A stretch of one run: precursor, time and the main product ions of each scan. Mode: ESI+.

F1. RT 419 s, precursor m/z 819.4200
156.966:17 158.119:15 158.967:5 323.202:21 324.211:5 360.750:4 381.144:5 418.810:4 451.225:7 473.215:22 675.866:5 751.427:100 752.430:51 753.447:9 806.522:6

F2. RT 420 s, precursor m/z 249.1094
79.056:24 81.071:79 87.045:68 90.978:33 137.083:32 149.098:21 161.084:88 249.112:100

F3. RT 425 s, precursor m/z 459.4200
90.978:4 92.129:3 138.893:4 270.078:4 336.116:5 421.762:4 459.420:100

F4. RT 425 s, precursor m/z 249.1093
81.071:24 87.045:57 111.092:14 122.073:17 137.084:16 161.084:24 249.112:100

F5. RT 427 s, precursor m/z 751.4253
124.939:9 127.040:2 156.966:34 196.998:12 323.195:40 324.202:6 451.222:18 452.233:3 473.204:35 474.214:11 493.395:2 688.974:3 711.393:4 751.428:100

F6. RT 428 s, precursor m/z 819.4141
90.978:5 124.939:5 156.964:13 158.084:5 158.119:8 166.175:4 249.275:5 323.195:32 451.229:18 473.211:20 751.430:100 752.433:52

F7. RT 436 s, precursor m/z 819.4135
95.087:5 156.965:19 158.119:7 196.997:5 226.954:6 288.684:5 323.201:26 345.207:6 356.191:5 451.229:11 473.211:21 558.886:6 608.523:6 751.428:100 752.430:51

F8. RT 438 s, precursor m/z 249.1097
81.071:23 83.061:22 87.045:100 88.945:22 90.978:30 110.073:35 120.864:22 124.088:33 136.088:23 137.083:23 161.083:44 179.095:42 245.978:21 249.111:86

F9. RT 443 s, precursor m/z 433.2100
83.050:4 84.981:2 87.045:8 90.973:2 90.978:13 101.061:2 111.046:15 127.077:3 129.056:3 135.004:4 149.025:4 155.070:100 156.075:5 158.966:3 163.000:41 173.081:19 202.111:3 217.110:16 230.989:11 231.099:4 262.115:3 297.080:3 379.717:2 389.144:3 389.189:10 433.207:31

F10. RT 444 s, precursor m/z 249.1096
81.071:24 87.045:39 90.978:14 110.073:13 161.083:26 179.094:36 249.113:100

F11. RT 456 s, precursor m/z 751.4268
83.064:2 90.978:2 91.074:2 117.072:2 124.939:8 156.966:30 196.998:14 226.959:2 295.952:2 323.196:36 324.205:9 423.997:2 429.791:3 451.222:17 452.230:3 473.204:35 474.215:5 595.491:2 637.789:2 735.683:2 751.427:100

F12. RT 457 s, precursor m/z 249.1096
84.902:11 87.045:20 90.978:15 97.077:18 110.073:15 116.004:14 137.084:32 161.084:56 179.095:28 220.120:16 249.113:100

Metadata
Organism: Zea mays
Mass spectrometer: Q-Exactive
Method: Q-Exactive LC-MS/MS
Health: healthy
Project: 3D-Maize I
